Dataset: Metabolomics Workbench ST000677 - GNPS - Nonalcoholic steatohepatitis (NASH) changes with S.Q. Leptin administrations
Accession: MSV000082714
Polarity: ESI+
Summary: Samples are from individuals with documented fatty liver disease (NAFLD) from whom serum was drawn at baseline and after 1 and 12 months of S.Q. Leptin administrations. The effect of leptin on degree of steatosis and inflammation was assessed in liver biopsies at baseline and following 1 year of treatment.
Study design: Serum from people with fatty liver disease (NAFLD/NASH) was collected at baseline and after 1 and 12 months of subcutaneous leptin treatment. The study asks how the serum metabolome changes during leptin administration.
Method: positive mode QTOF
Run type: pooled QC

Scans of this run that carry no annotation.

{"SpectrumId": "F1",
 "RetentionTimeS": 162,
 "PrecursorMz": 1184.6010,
 "mass": [397.2006,531.2755,548.3015,637.3066,1184.6056],
 "rel_int": [5,100,12,10,59]}

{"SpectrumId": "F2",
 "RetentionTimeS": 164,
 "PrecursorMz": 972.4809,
 "mass": [581.2389,637.3070,654.3329,972.4804],
 "rel_int": [13,100,38,39]}

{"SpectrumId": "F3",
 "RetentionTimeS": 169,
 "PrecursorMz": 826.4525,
 "mass": [119.0861,397.1998,531.2735,548.2970],
 "rel_int": [5,6,100,13]}

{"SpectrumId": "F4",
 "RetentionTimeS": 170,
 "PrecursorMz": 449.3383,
 "mass": [59.0630,413.3430,431.3292,431.3572],
 "rel_int": [100,7,34,72]}

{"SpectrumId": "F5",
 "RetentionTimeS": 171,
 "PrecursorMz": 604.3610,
 "mass": [74.0975,324.2741,325.2672,326.2707,326.2869,463.3558,487.2858,531.2715,546.3715,587.4750],
 "rel_int": [100,75,76,85,58,44,50,98,43,53]}

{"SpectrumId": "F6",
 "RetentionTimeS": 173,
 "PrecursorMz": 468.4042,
 "mass": [296.3187,312.3405,391.3628,405.3710,415.3554,425.3105,433.3626,450.3357,451.3840,468.3996],
 "rel_int": [11,6,7,62,78,12,100,15,38,45]}

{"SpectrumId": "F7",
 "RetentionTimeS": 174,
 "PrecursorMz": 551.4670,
 "mass": [184.0712,491.3279,497.4307,515.4342,515.4658,533.3859,533.4394,533.4585,534.2904,551.4593],
 "rel_int": [11,14,18,16,10,18,16,47,21,100]}

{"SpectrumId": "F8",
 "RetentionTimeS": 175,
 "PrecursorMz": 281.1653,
 "mass": [122.0331,149.0219,150.0252,151.0275,205.0847,206.0863,207.0906,265.0132,281.1659],
 "rel_int": [5,56,86,100,4,6,19,5,31]}

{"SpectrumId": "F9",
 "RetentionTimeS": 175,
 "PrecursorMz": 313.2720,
 "mass": [91.0540,149.0230,205.0847,239.0733,263.2356,281.2498,313.2725],
 "rel_int": [67,100,27,9,9,9,22]}

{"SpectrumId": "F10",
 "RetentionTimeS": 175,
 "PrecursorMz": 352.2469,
 "mass": [74.0977,194.1263,279.0973,352.2520],
 "rel_int": [100,4,13,61]}

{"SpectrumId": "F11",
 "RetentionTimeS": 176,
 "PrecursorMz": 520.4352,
 "mass": [184.0737,223.1673,251.1970,279.2323,281.0486,282.0489,467.3878,485.4102,502.3284,503.4099],
 "rel_int": [15,19,9,14,9,8,11,21,13,100]}

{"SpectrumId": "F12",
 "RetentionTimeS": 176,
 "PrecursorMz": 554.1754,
 "mass": [207.0327,223.0627,266.9975,281.0496,297.0793,355.0702,371.1009,519.1403,537.1501,554.1741],
 "rel_int": [7,24,16,18,6,61,100,5,11,30]}

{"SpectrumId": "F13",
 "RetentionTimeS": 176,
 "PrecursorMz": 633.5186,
 "mass": [59.0636,102.1326,103.0857,353.1978,355.2077,529.2612,571.1968,615.1725,616.1749,633.5166],
 "rel_int": [10,1,3,5,3,1,3,1,9,100]}

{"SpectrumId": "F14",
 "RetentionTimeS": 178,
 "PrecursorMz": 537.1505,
 "mass": [211.0197,223.0592,267.0038,281.0541,297.0818,355.0724,355.0948,371.1022,477.2465,481.1593],
 "rel_int": [33,19,17,27,7,57,9,100,25,70]}

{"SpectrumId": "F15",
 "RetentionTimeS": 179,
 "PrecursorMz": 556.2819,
 "mass": [159.0798,223.0635,355.0706,356.0731,357.0677,371.0998,372.1037,373.0995,539.1502,539.2551],
 "rel_int": [15,17,20,18,70,33,22,100,16,93]}

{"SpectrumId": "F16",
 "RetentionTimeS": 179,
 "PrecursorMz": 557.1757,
 "mass": [356.0722,357.0676,358.0706,371.1000,372.1029,373.1003,374.1010,540.1525,540.2592,557.1751],
 "rel_int": [25,42,51,16,43,67,100,29,99,69]}

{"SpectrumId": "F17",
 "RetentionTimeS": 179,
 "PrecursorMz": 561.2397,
 "mass": [281.1696,502.2957,561.2390],
 "rel_int": [1,2,100]}

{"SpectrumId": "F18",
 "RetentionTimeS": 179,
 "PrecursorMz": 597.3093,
 "mass": [59.0627,281.2506,455.1229,455.1434,537.2909,561.4849,562.4853,579.4957,580.4938,597.3098],
 "rel_int": [11,2,2,2,2,2,3,1,3,100]}

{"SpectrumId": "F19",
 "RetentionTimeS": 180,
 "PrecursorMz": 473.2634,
 "mass": [59.0626,88.1115,301.1471,420.3875,455.2802,473.2635],
 "rel_int": [17,6,5,3,1,100]}

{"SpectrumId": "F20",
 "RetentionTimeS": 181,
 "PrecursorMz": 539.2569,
 "mass": [159.0796,184.0745,223.0674,371.1042,372.1098,373.1055,483.2038,521.3875,522.4211,539.2574],
 "rel_int": [22,12,12,8,10,17,8,13,20,100]}

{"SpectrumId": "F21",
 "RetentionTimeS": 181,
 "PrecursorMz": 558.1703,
 "mass": [225.0620,283.0509,357.0700,358.0668,359.0683,373.1001,374.0982,375.0984,523.1376,558.1740],
 "rel_int": [20,20,49,24,60,100,52,96,19,88]}

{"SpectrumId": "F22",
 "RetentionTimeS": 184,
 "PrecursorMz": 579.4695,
 "mass": [301.1407,561.4829],
 "rel_int": [100,11]}

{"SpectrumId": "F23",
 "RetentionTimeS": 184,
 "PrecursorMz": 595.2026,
 "mass": [59.0620,317.1144,535.1678,542.4794,560.4730,577.4669,577.4866,578.2469,578.4951,595.2060],
 "rel_int": [20,17,4,6,36,4,12,5,13,100]}

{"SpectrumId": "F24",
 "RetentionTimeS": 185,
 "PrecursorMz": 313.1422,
 "mass": [65.0360,91.0551,149.0224,205.0901,253.2153,295.2323,313.1413],
 "rel_int": [6,89,100,29,4,7,54]}

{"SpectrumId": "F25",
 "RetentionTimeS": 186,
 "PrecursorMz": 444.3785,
 "mass": [59.0621,185.1212,324.2281,381.3746,381.3902,408.3855,409.3621,427.3571,427.3790,444.3820],
 "rel_int": [29,3,5,6,3,3,12,5,6,100]}

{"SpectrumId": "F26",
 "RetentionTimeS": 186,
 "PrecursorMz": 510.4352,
 "mass": [57.0711,104.1076,133.0836,184.0745,283.1796,299.2848,457.3661,492.3498,493.4107,510.4299],
 "rel_int": [6,19,6,30,6,9,6,14,100,85]}

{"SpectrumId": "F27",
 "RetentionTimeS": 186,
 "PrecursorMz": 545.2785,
 "mass": [183.0422,229.0007,379.1083,435.1715,545.2824],
 "rel_int": [16,26,10,100,44]}

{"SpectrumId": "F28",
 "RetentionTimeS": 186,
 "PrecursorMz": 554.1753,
 "mass": [207.0300,223.0620,267.0001,281.0502,297.0812,355.0702,371.0999,519.1407,537.1537,554.1810],
 "rel_int": [9,25,16,19,8,64,100,9,10,22]}

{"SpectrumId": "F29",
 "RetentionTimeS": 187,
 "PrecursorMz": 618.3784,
 "mass": [88.1127,337.2202,337.2423,338.2390,338.2537,339.2439,531.2737,573.3074,601.5569,618.3785],
 "rel_int": [19,4,11,7,4,3,10,7,3,100]}

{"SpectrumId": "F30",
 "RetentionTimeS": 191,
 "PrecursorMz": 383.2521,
 "mass": [301.1418,323.2245,324.2290,341.2382,383.2536],
 "rel_int": [20,100,4,6,69]}

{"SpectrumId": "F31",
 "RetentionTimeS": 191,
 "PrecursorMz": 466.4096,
 "mass": [323.2286,324.2321,403.3625,405.2307,406.2321,431.2629,431.3544,449.2676,449.3861,466.4030],
 "rel_int": [8,26,7,12,57,41,23,8,86,100]}

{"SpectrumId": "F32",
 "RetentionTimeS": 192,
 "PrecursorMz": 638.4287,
 "mass": [59.0623,526.1747,527.0305,582.2539,593.3658,603.4814,603.5126,621.3250,621.5077,638.4254],
 "rel_int": [11,1,1,5,1,1,1,2,1,100]}

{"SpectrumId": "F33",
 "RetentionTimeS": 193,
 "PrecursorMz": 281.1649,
 "mass": [121.0273,149.0224,150.0254,151.0274,205.0860,206.0882,207.0897,281.1623],
 "rel_int": [5,58,96,100,8,8,22,35]}

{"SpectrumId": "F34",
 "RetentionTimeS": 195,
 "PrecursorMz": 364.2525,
 "mass": [254.2540,255.2596,273.2728,323.2261,327.2842,328.2910,329.2957,346.3051,347.3078,364.2500],
 "rel_int": [8,15,6,53,4,4,100,7,71,5]}

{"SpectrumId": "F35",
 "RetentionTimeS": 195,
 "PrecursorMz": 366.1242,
 "mass": [88.1123,279.0914,366.1295],
 "rel_int": [100,5,6]}

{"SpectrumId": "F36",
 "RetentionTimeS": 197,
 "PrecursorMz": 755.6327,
 "mass": [59.0609,329.2321,367.2855,411.2498,635.4823,669.4987,695.4619,695.5127,695.5532,755.6312],
 "rel_int": [7,4,7,39,4,4,5,17,5,100]}

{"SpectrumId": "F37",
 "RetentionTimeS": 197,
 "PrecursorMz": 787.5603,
 "mass": [184.0757,309.2112,383.2469,443.2668,443.3492,653.5055,667.5251,667.5486,727.4604,727.5321],
 "rel_int": [13,19,10,100,14,6,12,4,5,41]}

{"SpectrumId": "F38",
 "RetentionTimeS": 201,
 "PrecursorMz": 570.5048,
 "mass": [363.3629,403.3596,471.4502,481.4430,489.4693,499.4526,517.4595,535.4716,553.4816],
 "rel_int": [16,8,5,7,51,48,100,85,69]}

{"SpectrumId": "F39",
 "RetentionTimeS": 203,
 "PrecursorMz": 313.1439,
 "mass": [91.0549,149.0224,205.0835,239.0726,296.2597,313.1405],
 "rel_int": [65,100,31,7,6,56]}

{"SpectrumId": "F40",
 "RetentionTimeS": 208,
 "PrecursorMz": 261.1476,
 "mass": [98.9750,99.9795,140.0022,141.0063,158.9942,159.0355,160.0025,160.0430,201.0631,220.0998],
 "rel_int": [100,72,35,36,17,38,30,42,43,20]}

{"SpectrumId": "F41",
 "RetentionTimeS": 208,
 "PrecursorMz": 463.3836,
 "mass": [59.0621,137.0581,177.0859,301.1418,403.0290,403.3482,417.3620,427.3548,445.3577,446.3354],
 "rel_int": [13,12,11,9,9,8,9,9,100,9]}

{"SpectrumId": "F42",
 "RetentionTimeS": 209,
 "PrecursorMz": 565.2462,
 "mass": [223.0416,223.0533,279.1145,335.1754,425.3098,453.1125,453.1276,507.2291,509.1854,565.2475],
 "rel_int": [3,4,6,6,4,7,4,4,32,100]}

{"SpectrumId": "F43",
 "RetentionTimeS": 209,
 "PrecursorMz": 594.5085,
 "mass": [279.2347,405.3809,419.3955,435.3423,541.4669,559.4748,577.4781],
 "rel_int": [11,8,5,6,19,100,59]}

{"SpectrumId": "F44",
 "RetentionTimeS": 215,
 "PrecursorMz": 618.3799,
 "mass": [88.1129,339.3345,340.3311,441.3175,455.3274,506.1934,531.2897,559.1697,583.4717,618.3774],
 "rel_int": [16,2,2,2,2,2,1,5,1,100]}

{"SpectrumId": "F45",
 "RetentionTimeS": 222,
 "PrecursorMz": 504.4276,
 "mass": [149.0229,167.0325,327.2913,337.2256,391.2820,428.3642,446.3774,469.3598,486.3048,487.3730],
 "rel_int": [25,8,8,7,39,100,75,28,7,21]}

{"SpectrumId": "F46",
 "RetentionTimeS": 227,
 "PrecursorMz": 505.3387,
 "mass": [59.0621,115.0814,133.0638,149.0181,187.1432,392.2898,429.3656,447.3878,505.3420],
 "rel_int": [23,2,4,6,2,5,4,7,100]}

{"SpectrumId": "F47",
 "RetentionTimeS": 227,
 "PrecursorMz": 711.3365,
 "mass": [59.0628,135.0569,266.9815,538.0235,583.1129,600.0450,609.1391,651.3602,651.3873,711.3410],
 "rel_int": [4,4,19,7,5,8,5,3,11,100]}

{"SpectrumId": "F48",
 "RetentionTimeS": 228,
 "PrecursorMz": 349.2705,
 "mass": [71.0597,98.9827,128.9564,149.0185,286.9478,296.9138,305.0357,331.9609,332.2944,349.2704],
 "rel_int": [4,3,3,6,3,5,3,4,3,100]}

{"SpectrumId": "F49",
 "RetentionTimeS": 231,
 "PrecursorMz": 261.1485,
 "mass": [98.9752,99.9781,140.0011,141.0034,158.9966,159.0311,160.0007,160.0363,201.0252,201.0633],
 "rel_int": [100,33,36,18,25,26,19,32,26,26]}

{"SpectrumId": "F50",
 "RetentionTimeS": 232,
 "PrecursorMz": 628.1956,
 "mass": [223.0628,266.9985,281.0507,297.0813,341.0181,355.0703,371.1017,429.0876,445.1206,628.1950],
 "rel_int": [26,17,18,9,17,85,100,18,31,67]}

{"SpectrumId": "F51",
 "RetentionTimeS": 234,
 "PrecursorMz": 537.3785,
 "mass": [59.0645,147.0685,239.2391,281.0519,385.2927,403.3073,403.3374,416.0288,519.3674,520.1442],
 "rel_int": [9,6,13,9,100,75,22,12,8,8]}

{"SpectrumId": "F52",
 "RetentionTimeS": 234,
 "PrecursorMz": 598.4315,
 "mass": [405.3733,527.4886,545.3828,545.4962,563.5063,581.3940,581.4151,581.4879,581.5167,598.4356],
 "rel_int": [100,7,17,21,15,8,5,6,16,70]}

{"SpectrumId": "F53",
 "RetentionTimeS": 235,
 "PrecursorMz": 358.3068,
 "mass": [229.0397,256.9660,341.0952,358.3045],
 "rel_int": [9,16,100,62]}

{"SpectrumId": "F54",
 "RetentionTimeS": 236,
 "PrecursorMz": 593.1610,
 "mass": [203.0316,221.0913,266.9914,267.0161,281.0577,355.0731,371.1002,400.9855,575.4633,593.1685],
 "rel_int": [8,40,22,9,16,100,26,29,23,67]}

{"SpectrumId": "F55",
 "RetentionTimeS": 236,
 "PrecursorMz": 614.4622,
 "mass": [177.0896,263.2394,281.2386,317.2647,561.4980,579.1010,579.5134,597.4722,597.5131,614.4604],
 "rel_int": [21,6,10,10,8,7,9,5,19,100]}

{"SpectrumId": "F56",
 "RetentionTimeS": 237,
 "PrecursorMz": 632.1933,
 "mass": [357.0698,358.0676,359.0671,371.1008,372.1007,373.0997,374.1004,375.0984,449.1158,632.1944],
 "rel_int": [39,18,24,13,13,45,22,31,13,100]}

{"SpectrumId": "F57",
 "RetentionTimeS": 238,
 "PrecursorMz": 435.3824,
 "mass": [88.1109,95.0832,183.0372,229.0074,374.9389,375.1596,399.3610,417.3771,418.1618,435.3786],
 "rel_int": [5,3,3,3,4,2,6,31,5,100]}

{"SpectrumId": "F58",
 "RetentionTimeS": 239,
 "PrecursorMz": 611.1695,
 "mass": [223.0686,266.9875,281.0587,355.0811,356.0655,371.1082,445.1209,548.8947,566.8154,567.4607],
 "rel_int": [40,65,75,59,59,100,47,42,42,42]}

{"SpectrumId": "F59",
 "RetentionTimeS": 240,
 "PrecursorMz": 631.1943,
 "mass": [223.0630,356.0724,357.0694,358.0688,371.0948,372.0998,373.0992,374.0976,448.1179,631.1974],
 "rel_int": [11,18,28,27,10,25,34,32,19,100]}

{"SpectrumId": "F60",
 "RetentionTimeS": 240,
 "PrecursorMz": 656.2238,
 "mass": [266.1702,355.0620,413.2669,445.1286,583.2472,597.4100,615.1794,620.3909,639.3161,656.2308],
 "rel_int": [5,7,8,3,7,13,3,4,14,100]}
